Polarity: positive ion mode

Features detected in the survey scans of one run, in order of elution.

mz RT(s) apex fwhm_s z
229.145 756 2.5e1 12 -
262.232 756 2.1e1 11 -
421.210 756 1.3e1 11 -
116.968 756 8.1e0 7 -
243.213 757 2.4e1 11 -
169.028 757 1.5e1 9 -
437.098 757 1.3e1 13 -
575.153 757 1.2e1 7 -
103.964 757 1.0e1 10 -
477.131 758 2.4e1 18 -
583.199 758 2.3e1 10 -
951.437 758 1.9e1 10 -
603.103 758 1.8e1 12 -
607.107 758 1.6e1 9 -
439.092 758 7.1e0 9 -
196.097 759 1.0e1 6 -
251.087 759 8.1e0 7 -
112.519 759 7.1e0 6 -
252.090 760 1.8e1 7 -
186.931 760 6.4e0 7 -
118.964 761 6.8e0 11 -
128.034 762 1.0e1 18 -
109.102 762 7.1e0 11 -
154.973 763 1.7e1 12 -
184.926 763 1.0e1 10 -
109.972 763 6.1e0 6 -
605.112 764 2.1e1 13 -
366.376 765 1.6e1 7 -
158.965 765 1.5e1 29 -
245.883 766 1.9e1 21 -
187.933 766 1.7e1 15 -
153.967 766 1.3e1 14 -
103.964 766 6.1e0 6 -
124.961 767 5.1e0 10 -
186.987 768 2.4e1 7 -
125.966 768 9.4e0 19 -
340.358 768 6.1e0 6 -
137.968 769 2.1e1 28 -
185.926 769 1.5e1 13 -
241.885 769 1.1e1 9 -
102.012 769 6.1e0 15 -
250.865 771 1.3e1 6 -
746.584 771 5.1e0 9 -
295.893 772 9.1e0 17 -
179.070 772 6.1e0 11 -
133.936 772 5.1e0 6 -
391.298 773 1.3e1 13 -
181.930 773 1.1e1 17 -
184.930 773 9.1e0 10 -
790.596 773 3.0e0 10 -
154.969 774 1.2e1 18 -
144.973 774 9.7e0 6 -
313.913 775 1.3e1 7 -
139.989 776 3.0e1 20 -
155.976 776 4.1e0 7 -
139.992 777 3.1e1 48 -
186.986 777 2.3e1 11 -
340.369 777 1.2e1 7 -
133.980 778 3.2e1 12 -
135.973 778 1.6e1 18 -
448.262 778 7.1e0 14 -
109.969 778 4.1e0 9 -
187.929 779 2.0e1 12 -
297.086 779 1.3e1 14 -
244.956 779 6.1e0 9 -
484.399 779 4.1e0 11 -
176.956 779 4.1e0 13 -
503.193 782 1.5e1 8 -
634.462 782 1.1e1 9 -
119.965 782 1.1e1 13 -
112.968 782 7.1e0 9 -
102.964 783 6.1e0 6 -
100.962 784 2.4e1 29 -
261.236 784 1.0e1 8 -
179.078 784 5.1e0 11 -
447.254 785 1.8e1 10 -
109.515 785 6.1e0 21 -
392.290 785 5.1e0 10 -
154.973 786 1.3e1 8 -
108.964 786 7.1e0 6 -
135.975 787 1.7e1 14 -
142.995 787 1.7e1 10 -
293.897 788 1.1e1 14 -
114.955 788 7.3e0 10 -
241.889 789 1.4e1 7 -
102.509 789 1.2e1 29 -
313.909 789 1.0e1 9 -
335.266 790 1.8e1 11 -
147.946 791 2.2e1 10 -
158.967 791 1.5e1 8 -
306.909 791 5.1e0 7 -
391.290 792 1.4e1 12 -
116.970 792 9.1e0 12 -
109.973 792 7.1e0 23 -
101.071 793 2.4e1 10 -
113.017 793 8.1e0 9 -
100.673 793 5.1e0 9 -
186.928 794 8.1e0 8 -
112.959 795 4.1e0 7 -
144.966 796 1.1e1 18 -
283.859 796 7.1e0 10 -
149.023 797 8.1e0 9 -
211.433 797 4.1e0 9 -
183.969 798 1.0e1 6 -
156.990 798 9.1e0 5 -
284.926 799 6.1e0 8 -
247.883 799 5.1e0 8 -
186.981 800 1.9e1 6 -
297.092 800 1.2e1 10 -
313.910 800 1.0e1 9 -
447.257 800 9.1e0 6 -
281.878 800 7.1e0 10 -
103.967 800 6.1e0 8 -
100.620 800 5.1e0 8 -
146.957 801 8.1e0 5 -
189.927 801 6.1e0 16 -
106.911 802 7.3e0 6 -
101.073 803 2.9e1 18 -
366.335 803 5.1e0 10 -
311.266 804 1.8e1 17 -
135.973 804 1.6e1 16 -
570.465 804 1.3e1 7 -
297.087 804 1.2e1 7 -
503.187 804 6.1e0 6 -
340.365 805 1.4e1 20 -
465.271 805 8.1e0 13 -
539.205 805 7.1e0 11 -
571.477 806 8.1e0 7 -
102.012 806 4.0e0 12 -
141.961 807 2.5e1 6 -
158.964 807 1.0e1 12 -
108.519 808 1.5e1 15 -
156.996 808 1.1e1 15 -
118.964 808 6.1e0 14 -
250.872 809 1.9e1 19 -
403.236 809 1.3e1 7 -
295.900 809 8.1e0 12 -
103.962 810 1.2e1 16 -
791.591 810 7.1e0 15 -
392.293 810 7.1e0 7 -
114.958 810 7.1e0 11 -
119.958 810 6.9e0 10 -
247.886 810 6.1e0 6 -
284.917 811 1.2e1 10 -
102.507 811 1.2e1 17 -
223.997 812 2.1e1 27 -
161.972 813 7.1e0 9 -
704.576 813 6.1e0 7 -
730.569 814 8.1e0 8 -
179.068 814 7.1e0 9 -
267.273 815 6.1e0 4 -
747.579 816 2.1e1 13 -
398.807 816 3.0e0 11 -
526.436 817 1.3e1 14 -
600.473 817 1.1e1 7 -
834.631 818 1.7e1 7 -
141.963 818 1.5e1 4 -
171.148 819 8.1e0 7 -
154.968 819 7.1e0 9 -
113.018 820 8.1e0 5 -
223.069 821 6.1e0 12 -
153.961 821 6.1e0 13 -
597.468 822 7.1e0 9 -
298.089 822 5.1e0 8 -
112.518 822 5.1e0 14 -
186.985 823 2.5e1 9 -
729.573 823 1.1e1 5 -
791.598 824 2.4e1 6 -
245.889 824 2.3e1 15 -
160.952 824 5.1e0 8 -
102.093 825 6.1e0 4 -
179.075 825 6.1e0 8 -
496.440 826 9.1e0 8 -
128.031 826 8.1e0 13 -
295.899 826 6.1e0 9 -
639.298 826 4.4e0 12 -
139.990 827 2.9e1 23 -
760.591 827 1.7e1 15 -
758.598 827 9.1e0 25 -
408.378 827 9.1e0 9 -
181.932 827 7.1e0 8 -
100.960 828 1.8e1 14 -
223.992 828 1.7e1 13 -
716.553 828 1.2e1 9 -
440.356 828 5.1e0 7 -
187.927 829 2.0e1 6 -
141.995 829 1.5e1 5 -
140.949 829 6.5e0 8 -
835.644 832 1.0e1 9 -
774.609 832 8.1e0 6 -
149.933 832 6.1e0 13 -
189.930 832 5.1e0 12 -
759.591 833 9.1e0 6 -
183.926 833 7.1e0 11 -
550.453 833 4.1e0 5 -
223.995 834 1.8e1 13 -
584.468 834 1.3e1 5 -
183.969 834 9.1e0 12 -
133.976 835 2.8e1 5 -
113.966 835 2.5e1 29 -
116.965 835 1.0e1 8 -
114.957 836 1.2e1 19 -
751.530 836 7.1e0 8 -
186.984 837 2.1e1 5 -
111.522 837 2.0e1 24 -
108.517 837 1.3e1 21 -
128.031 837 7.1e0 6 -
313.908 839 9.5e0 5 -
113.017 839 7.5e0 13 -
250.875 840 1.8e1 11 -
729.558 840 1.3e1 8 -
124.967 840 9.1e0 8 -
224.066 840 7.1e0 6 -
179.072 840 4.1e0 5 -
465.136 841 3.2e1 4 -
281.058 841 2.1e1 4 -
429.097 841 1.7e1 4 -
149.026 841 1.1e1 45 -
663.477 841 8.1e0 12 -
761.606 841 8.1e0 10 -
100.438 841 5.1e0 8 -
102.010 841 5.1e0 6 -
223.069 842 2.9e1 6 -
252.869 842 1.3e1 10 -
528.430 842 9.1e0 10 -
484.404 842 6.1e0 8 -
119.958 842 5.1e0 15 -
180.974 842 3.0e0 8 -
109.520 843 6.1e0 7 -
147.941 844 1.8e1 8 -
352.325 844 1.2e1 5 -
483.411 844 1.0e1 10 -
100.408 844 4.1e0 7 -
438.387 845 1.8e1 24 -
716.564 845 1.5e1 9 -
103.967 845 8.0e0 10 -
541.453 845 5.1e0 12 -
114.959 846 8.1e0 11 -
673.549 846 7.1e0 8 -
142.995 847 1.8e1 23 -
597.478 847 8.8e0 12 -
184.929 847 7.1e0 10 -
245.886 848 2.2e1 12 -
615.511 848 1.6e1 11 -
540.444 848 1.0e1 24 -
100.963 849 1.7e1 16 -
421.356 849 1.3e1 6 -
108.519 849 1.1e1 6 -
584.495 849 1.1e1 6 -
760.576 849 1.0e1 9 -
102.509 850 1.4e1 18 -
572.470 850 1.0e1 8 -
153.130 850 9.8e0 23 -
100.208 850 4.1e0 8 -
628.507 851 1.4e1 15 -
428.394 851 1.3e1 5 -
291.898 851 1.2e1 8 -
112.963 852 5.1e0 11 -
571.468 853 1.8e1 6 -
553.446 853 7.1e0 17 -
109.515 853 6.8e0 10 -
484.391 854 1.3e1 5 -
729.553 855 9.9e0 8 -
497.426 855 9.1e0 4 -
124.962 855 3.0e0 8 -
528.424 856 9.1e0 8 -
102.013 856 4.1e0 10 -
427.384 857 2.3e1 24 -
747.569 857 1.7e1 10 -
282.278 857 1.2e1 6 -
746.582 858 2.6e1 7 -
391.295 858 2.2e1 11 -
101.969 858 2.1e1 30 -
179.073 858 1.0e1 14 -
180.973 858 3.0e0 11 -
245.884 859 1.9e1 8 -
113.970 859 1.9e1 13 -
483.420 859 1.3e1 7 -
183.968 859 1.2e1 11 -
244.889 859 9.1e0 6 -
556.444 859 6.1e0 5 -
302.894 859 5.1e0 9 -
452.401 860 1.9e1 10 -
186.986 860 1.7e1 7 -
422.397 860 1.6e1 9 -
408.380 860 1.2e1 8 -
119.962 860 8.6e0 17 -
458.424 860 5.1e0 7 -
780.567 861 1.2e1 13 -
685.513 861 8.1e0 6 -
141.001 863 2.8e1 16 -
394.354 863 1.0e1 13 -
297.087 863 1.0e1 13 -
135.975 863 1.0e1 10 -
144.958 863 6.1e0 7 -
655.280 863 6.1e0 15 -
128.955 863 4.1e0 7 -
421.371 864 8.1e0 9 -
245.889 866 1.8e1 11 -
427.394 866 1.6e1 6 -
571.464 867 9.1e0 8 -
137.970 867 6.7e0 4 -
100.953 867 5.1e0 11 -
113.968 868 1.8e1 10 -
223.995 868 1.7e1 7 -
128.034 868 1.0e1 7 -
570.472 869 3.0e1 27 -
139.992 869 2.4e1 19 -
716.576 869 1.1e1 9 -
172.994 869 7.1e0 15 -
106.908 869 6.1e0 8 -
775.583 869 4.4e0 6 -
101.507 870 2.4e1 28 -
703.564 870 1.5e1 7 -
780.554 871 9.1e0 13 -
366.320 871 6.4e0 15 -
113.016 872 4.1e0 20 -
439.392 872 3.0e0 13 -
313.908 873 1.0e1 13 -
111.524 873 9.1e0 10 -
114.959 873 6.3e0 6 -
140.996 874 3.0e1 9 -
658.519 874 2.6e1 14 -
454.382 874 1.0e1 10 -
103.964 874 8.1e0 8 -
109.517 874 3.0e0 7 -
526.444 875 3.1e1 15 -
137.964 875 7.1e0 7 -
113.965 876 1.6e1 6 -
102.093 876 9.1e0 13 -
170.103 876 8.1e0 10 -
716.208 876 7.1e0 13 -
498.414 876 5.1e0 9 -
391.280 877 1.3e1 7 -
615.514 877 1.1e1 11 -
139.990 878 1.6e1 14 -
149.936 878 1.4e1 15 -
758.575 879 2.1e1 11 -
790.614 879 7.1e0 12 -
482.830 879 4.1e0 6 -
141.962 880 1.5e1 9 -
102.508 880 6.1e0 10 -
138.979 882 3.1e1 14 -
790.614 883 7.1e0 12 -
149.027 884 1.2e1 15 -
108.516 884 7.1e0 21 -
730.586 884 7.1e0 6 -
256.263 885 1.1e1 14 -
183.968 886 9.1e0 10 -
482.402 887 1.2e1 6 -
106.907 887 8.1e0 11 -
241.888 887 7.1e0 19 -
433.254 887 6.1e0 7 -
245.883 888 1.4e1 9 -
608.139 888 7.1e0 5 -
746.568 889 1.3e1 12 -
606.111 889 1.2e1 5 -
113.969 889 1.2e1 9 -
221.091 889 6.1e0 11 -
570.478 890 2.5e1 12 -
323.129 890 7.1e0 10 -
928.251 890 6.1e0 7 -
109.104 890 3.0e0 8 -
614.499 891 2.3e1 5 1
953.444 892 2.0e1 12 -
103.963 892 8.1e0 11 -
702.553 893 2.5e1 18 -
466.405 893 1.3e1 10 -
544.209 893 1.2e1 7 -
927.271 893 1.0e1 5 -
571.464 893 8.1e0 15 -
572.455 893 7.1e0 10 -
494.338 894 1.6e1 13 -
954.467 894 1.4e1 20 -
609.121 894 1.2e1 8 -
264.238 894 1.1e1 12 -
451.285 894 1.1e1 11 -
153.131 894 1.0e1 7 -
106.910 894 7.1e0 6 -
391.287 895 2.1e1 13 -
147.941 895 1.8e1 12 -
484.391 895 1.7e1 8 -
172.987 895 1.0e1 12 -
241.888 895 7.1e0 19 -
898.555 896 2.3e1 12 -
658.525 896 2.1e1 13 -
503.196 896 1.3e1 4 -
716.199 896 9.1e0 7 3
504.192 896 5.1e0 9 -
223.995 897 2.3e1 11 -
608.123 897 1.2e1 9 -
454.383 897 7.1e0 13 -
758.587 898 2.2e1 12 1
128.035 898 1.0e1 23 -
549.337 898 9.1e0 8 -
245.236 898 9.1e0 9 -
171.158 898 6.1e0 6 -
471.256 899 2.7e1 10 -
184.985 899 2.5e1 10 -
509.187 899 1.1e1 11 -
